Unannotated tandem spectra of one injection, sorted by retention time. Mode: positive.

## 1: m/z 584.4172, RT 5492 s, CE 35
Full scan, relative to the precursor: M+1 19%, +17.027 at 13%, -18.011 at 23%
221.1252 12
223.1812 6
233.0284 6
235.1358 5
282.9591 6
287.2534 6
343.2785 7
357.3543 8
361.3091 6
375.3059 7
397.3486 5
403.3910 9
415.3152 8
427.3527 6
483.4352 6
484.5139 6
485.3851 5
491.4092 21
492.4564 15
507.5507 5
523.5605 6
525.4236 9
527.4139 5
547.3871 15
548.4716 6
565.4792 100
566.5395 73
567.3448 8

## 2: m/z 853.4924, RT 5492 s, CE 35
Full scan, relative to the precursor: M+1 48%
441.3798 39
485.6870 24
511.0751 26
531.5442 41
573.5786 46
599.1148 31
653.3322 28
657.8199 85
665.1305 49
669.5987 62
672.3717 49
680.4831 26
681.6614 42
695.6735 38
699.5727 26
711.9986 32
713.3951 24
718.6531 34
727.8442 25
747.5952 33
751.4040 39
769.5649 25
795.4209 65
806.5659 36
807.4667 71
817.2328 66
834.7059 100
835.4180 85

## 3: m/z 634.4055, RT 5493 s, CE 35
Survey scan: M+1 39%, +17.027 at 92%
181.1942 2
237.2319 3
335.2241 1
341.3328 2
353.2896 2
360.3217 1
378.3417 3
396.3163 1
407.3566 7
493.4836 100
536.6266 3
590.6373 2
591.4031 17
597.4311 2
616.4120 64

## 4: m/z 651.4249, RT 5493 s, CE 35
271.0783 100
379.3415 1
403.2239 2
433.1946 5
475.2573 5
501.2123 2
519.1401 64
565.2333 6
591.5458 1
605.3003 1
607.1462 1
632.4380 3
633.5869 6

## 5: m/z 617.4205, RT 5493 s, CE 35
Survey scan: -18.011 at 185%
221.1191 9
232.9842 5
239.2667 6
313.3026 5
341.3732 5
353.3897 6
381.4355 10
425.5131 5
427.3825 56
428.4204 8
444.2154 9
507.5509 9
511.7726 8
519.6282 5
524.5574 9
525.3986 8
537.5756 5
538.8117 6
559.4102 12
561.3135 6
563.4484 6
571.2479 10
573.3073 14
580.4557 7
581.5655 15
583.6182 7
598.5965 45
599.4786 100

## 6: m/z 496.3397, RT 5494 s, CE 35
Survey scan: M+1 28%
184.0521 35
361.3756 1
436.3897 1
440.2425 2
450.2284 1
464.2687 2
478.4463 100
479.2478 2

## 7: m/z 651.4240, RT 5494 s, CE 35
271.0542 100
403.1832 3
433.1664 4
475.2192 3
501.1943 1
519.1598 62
565.2447 6
632.6379 6
633.4768 4

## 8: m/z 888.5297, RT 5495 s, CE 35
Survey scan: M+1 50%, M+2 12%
419.3110 4
437.6564 4
509.4854 2
511.4333 8
529.4788 100
530.4976 6
549.5092 4
563.4502 3
579.1519 2
607.5342 5
637.5024 5
673.4338 43
674.3807 5
676.4307 3
691.3731 24
715.3487 3
725.4880 3
727.4530 5
735.3412 3
779.5320 3
814.6321 2
817.4092 5
843.1098 3
852.5316 6
853.5988 10
870.6823 15
871.7360 16
872.4992 3

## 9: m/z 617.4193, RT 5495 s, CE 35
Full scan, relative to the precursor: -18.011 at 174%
215.0496 4
221.1349 9
225.2360 4
247.2948 5
273.0983 4
277.1933 7
287.3042 6
299.3300 6
351.3785 4
362.9068 5
425.2794 6
427.4053 21
428.3845 4
436.9185 7
487.2321 5
505.7178 5
524.3466 11
525.4564 5
541.5371 5
546.9434 5
558.5276 6
567.9194 5
571.6328 7
573.4149 6
580.6265 6
581.5581 10
598.4881 37
599.5324 100

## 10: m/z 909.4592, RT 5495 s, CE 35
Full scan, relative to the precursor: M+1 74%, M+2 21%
315.1043 8
461.2264 11
483.4426 10
577.7403 9
585.2177 36
603.4741 9
607.0209 10
631.3159 87
662.5832 12
695.4562 11
697.4389 100
715.2565 10
719.6187 12
725.4005 13
746.5183 13
747.5180 13
803.3051 9
803.9599 19
834.7160 9
836.5347 17
847.4072 10
848.6778 21
850.8351 12
865.5735 13
872.7465 9
873.8901 13
890.7338 38
891.7114 36

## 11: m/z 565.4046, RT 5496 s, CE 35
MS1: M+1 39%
209.1739 4
221.2203 7
225.2565 4
235.2070 4
249.1906 4
253.1930 7
271.1019 100
277.2883 6
299.2288 4
311.2403 4
331.2285 6
345.4095 6
357.3621 5
397.3634 7
403.0668 4
409.4715 5
425.0383 4
433.0725 41
463.4468 4
465.4422 7
473.3793 12
489.2859 4
507.4748 7
509.3912 6
519.5324 5
529.6389 4
546.8061 15
547.4934 42

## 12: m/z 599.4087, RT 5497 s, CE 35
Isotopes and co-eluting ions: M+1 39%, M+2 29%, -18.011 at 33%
221.1897 19
223.1551 6
233.1782 8
247.0978 9
249.1053 6
281.1592 6
285.1973 7
287.2021 7
299.2848 8
300.9343 5
311.2569 7
361.2759 6
373.4510 10
377.3722 15
387.2635 8
391.2986 9
405.3600 7
415.3182 7
431.4693 10
441.4224 8
489.3353 6
506.6668 9
507.4915 73
541.2787 10
563.3881 18
567.0618 8
580.6297 27
581.4998 100

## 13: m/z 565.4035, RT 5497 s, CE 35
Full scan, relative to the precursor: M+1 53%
207.1046 5
209.1689 6
221.1952 5
249.1937 6
271.0833 100
275.1656 5
295.2458 6
299.2814 5
301.1771 5
317.1718 5
329.3174 5
331.1850 5
341.0553 7
343.2870 6
357.2208 9
397.2784 15
403.2795 9
409.4792 6
433.1506 46
463.4839 5
465.4029 10
473.3229 16
505.3293 5
509.5344 12
523.5768 5
529.5248 9
546.4918 5
547.4667 66

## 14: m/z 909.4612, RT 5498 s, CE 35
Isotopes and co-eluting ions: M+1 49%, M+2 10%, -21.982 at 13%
369.2719 6
401.3933 7
443.3383 8
471.3351 7
477.1507 11
627.4418 7
631.4282 100
697.4136 69
707.5427 8
718.6735 7
739.3796 6
746.6714 11
747.5237 29
751.8192 12
761.4051 11
776.1871 8
807.2504 6
826.8359 7
835.8156 10
850.6088 28
852.0810 8
854.8975 16
864.6900 10
865.7564 6
872.6205 16
874.0020 9
890.8669 23
891.8160 31

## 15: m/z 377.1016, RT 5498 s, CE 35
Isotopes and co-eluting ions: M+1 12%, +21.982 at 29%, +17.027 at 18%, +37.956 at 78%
107.0565 3
131.0377 8
134.9671 8
145.0848 5
159.0769 18
163.0853 78
173.0744 20
187.0670 22
191.0826 29
199.0078 100
212.9153 6
215.0082 4
237.0598 4
239.2926 4
243.0460 2
289.2438 4
299.3009 3
317.1487 3
319.2799 2
321.1389 7
327.1946 8
331.2439 9
335.1484 4
341.0439 4
345.0829 41
349.2485 60
358.4374 9
359.1963 48

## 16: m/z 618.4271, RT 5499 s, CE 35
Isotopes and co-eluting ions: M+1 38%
197.1088 12
207.2293 12
211.2140 12
221.1041 24
225.2211 13
233.1697 31
237.2075 14
245.1868 12
255.2051 25
271.2536 11
283.1982 12
285.2592 12
287.3590 14
299.3019 16
337.3331 11
383.4142 24
399.4407 13
414.3792 32
427.3849 13
457.4698 12
490.4972 22
549.4261 13
564.5027 12
567.4274 15
581.8823 16
582.5746 100
599.5826 19
600.4854 53

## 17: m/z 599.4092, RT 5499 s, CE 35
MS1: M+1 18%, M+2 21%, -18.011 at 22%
207.1271 6
209.0243 8
221.1532 26
233.1528 12
237.2283 6
249.1579 6
259.1412 6
261.1223 9
273.3300 6
299.3223 7
359.4409 5
373.2106 7
377.3956 13
383.4584 5
391.3622 14
415.4487 6
431.2938 11
441.4242 6
443.3011 6
489.5585 6
499.4057 6
507.3766 74
539.5331 7
541.4167 9
563.4085 16
567.1401 5
580.3945 20
581.4431 100

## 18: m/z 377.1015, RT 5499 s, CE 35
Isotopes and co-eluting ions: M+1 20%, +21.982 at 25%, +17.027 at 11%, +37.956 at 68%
106.9155 3
115.0337 3
131.0506 10
135.0830 7
145.0883 4
159.0106 15
163.0428 85
171.0406 3
172.9875 22
187.0503 24
191.0662 30
199.0255 100
213.0546 6
215.0523 4
237.0789 5
239.1838 3
289.1307 5
317.0565 7
319.2342 2
321.2640 7
327.1522 13
331.3451 7
333.3938 2
335.1668 4
345.1963 55
349.2249 61
358.2572 9
359.2071 51

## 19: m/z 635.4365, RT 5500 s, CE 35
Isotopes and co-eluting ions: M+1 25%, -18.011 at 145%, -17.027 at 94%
237.1194 1
282.3077 11
283.3229 3
313.3062 20
314.3760 3
335.1280 2
378.2513 2
407.3859 5
408.4778 2
493.4379 100
494.4781 26
536.4738 2
537.5459 1
591.2862 15
592.3297 5
616.4799 50
617.5890 22

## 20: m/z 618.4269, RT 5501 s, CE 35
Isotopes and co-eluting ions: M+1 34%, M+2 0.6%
195.1243 11
209.1411 11
221.2765 16
225.2338 15
233.1337 24
237.1700 12
255.2300 31
261.2207 10
271.1684 16
273.1588 10
275.2921 9
287.2574 13
299.2969 13
347.2932 10
360.3421 13
365.3646 10
383.3550 25
414.3842 22
429.4142 9
457.3516 10
490.3749 24
549.5334 10
564.3515 10
567.3966 14
581.8221 11
582.4422 100
599.6359 21
600.4480 49

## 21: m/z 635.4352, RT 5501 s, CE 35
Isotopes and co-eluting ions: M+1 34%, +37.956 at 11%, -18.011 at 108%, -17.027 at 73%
237.1919 2
255.2509 2
282.2973 11
313.3893 23
314.3824 5
335.2192 2
341.2667 2
378.2118 1
407.3788 6
493.4094 100
494.5281 28
536.5605 2
537.6804 1
591.3189 17
592.4258 4
616.4897 53
617.4800 21

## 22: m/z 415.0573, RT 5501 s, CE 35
151.1353 6
205.1894 7
225.1618 4
244.9812 5
247.1108 5
249.2762 5
255.0998 5
261.0026 5
271.3334 4
275.3367 5
279.1415 5
299.2831 6
303.1686 5
315.2498 10
321.2112 4
323.3257 8
327.3196 6
341.1460 7
350.3164 4
356.3257 6
359.3717 6
365.3643 9
369.2961 6
379.1138 8
383.0991 28
384.2119 8
396.2850 35
397.2961 100

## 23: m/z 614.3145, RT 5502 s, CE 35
184.2312 9
229.2154 9
233.2106 10
237.0302 16
253.1497 11
293.1246 17
301.0119 10
379.4341 11
398.0447 9
413.4797 10
459.2350 17
467.4050 15
500.5186 12
505.6865 10
525.4933 15
539.4410 30
541.6022 15
542.6140 13
554.8219 18
555.5129 11
556.3807 9
567.3253 29
568.3375 12
569.3447 27
570.4078 9
577.7018 22
595.4251 78
596.4089 100

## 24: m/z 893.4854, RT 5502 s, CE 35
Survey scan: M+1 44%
347.2013 1
405.3177 2
453.1951 7
519.5013 4
597.3516 1
615.4708 87
616.4715 3
681.4849 100
682.3901 2
731.0111 1
731.6812 11
875.0850 3
875.8860 2

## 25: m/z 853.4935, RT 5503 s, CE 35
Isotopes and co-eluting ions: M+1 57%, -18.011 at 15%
467.4562 22
471.7637 24
477.4581 39
513.7192 17
523.8920 16
541.5106 17
651.7824 28
655.7814 48
657.3774 40
665.4309 23
674.5804 23
677.6317 22
679.5339 38
719.5959 39
730.7223 27
748.9559 33
750.5510 18
755.6106 16
769.7177 23
780.6398 20
783.5364 22
791.9214 31
793.5091 27
796.7048 15
807.6632 27
835.8619 100
837.8724 33
842.2741 19

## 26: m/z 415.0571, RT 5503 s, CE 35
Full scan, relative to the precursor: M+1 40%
133.1232 4
148.1088 4
149.0494 4
177.2254 5
199.0180 4
205.1726 13
211.2432 5
247.2382 6
257.2412 5
261.2021 4
320.6698 3
323.3283 3
327.1158 11
341.0614 4
353.2592 5
355.2798 6
356.3635 5
357.1233 5
365.3644 4
369.2616 10
370.2871 4
378.4661 3
383.2207 28
384.1502 10
387.3447 4
396.3065 25
397.2986 100
398.8661 4

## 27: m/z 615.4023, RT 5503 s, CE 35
209.2066 6
233.2070 7
273.1814 7
287.3002 6
297.0920 5
305.0586 7
311.2386 6
329.4026 6
339.2134 5
371.4471 6
407.0152 6
441.2967 7
447.2669 15
455.3007 7
486.5470 7
491.4253 7
503.3069 5
509.5301 8
523.4542 25
533.2468 11
541.4241 14
555.3096 8
557.5207 11
569.0363 10
571.6088 6
579.3076 14
596.5511 26
597.4681 100

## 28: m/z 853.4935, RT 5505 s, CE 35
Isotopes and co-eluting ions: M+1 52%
391.4017 14
403.3896 12
482.2491 9
505.5701 10
529.6669 11
535.5251 11
546.3827 10
563.9451 9
573.5833 13
628.9335 19
641.9244 14
649.7255 10
654.7230 14
661.3977 9
665.6481 33
671.4322 11
682.7123 9
700.7701 16
714.2451 10
720.3893 11
746.1123 9
751.7090 12
790.2289 10
795.4606 9
811.2975 11
818.5598 41
836.2087 100
837.1068 9

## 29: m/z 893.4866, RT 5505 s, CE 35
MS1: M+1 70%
405.3568 2
453.3212 8
519.4576 5
615.3932 100
616.4301 4
681.4498 95
682.5179 3
731.4143 10
865.6783 1
874.6557 3
875.4272 5

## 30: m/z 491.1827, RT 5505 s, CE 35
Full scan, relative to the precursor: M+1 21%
210.9906 5
213.1165 9
269.1434 5
283.2812 6
285.2182 13
311.2000 7
335.1248 10
337.2833 7
361.3763 6
381.3470 6
392.3752 6
393.1265 6
397.2704 7
398.4651 7
399.4239 9
403.8046 6
404.4171 5
405.9373 7
417.3208 5
431.4619 8
433.4078 29
436.3492 5
445.1958 14
449.3637 5
450.0727 7
463.4929 6
472.3443 48
473.3907 100

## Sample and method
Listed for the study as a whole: Petroselinum crispum, blank sample
Mass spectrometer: LTQ-FT (Thermo Fisher Scientific)
Sample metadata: organism: Petroselinum crispum; tissue: shoot; treatment: cultivation shelf grown; cultivar: Paramount
Dataset: LC-MS analysis of parsley
Repository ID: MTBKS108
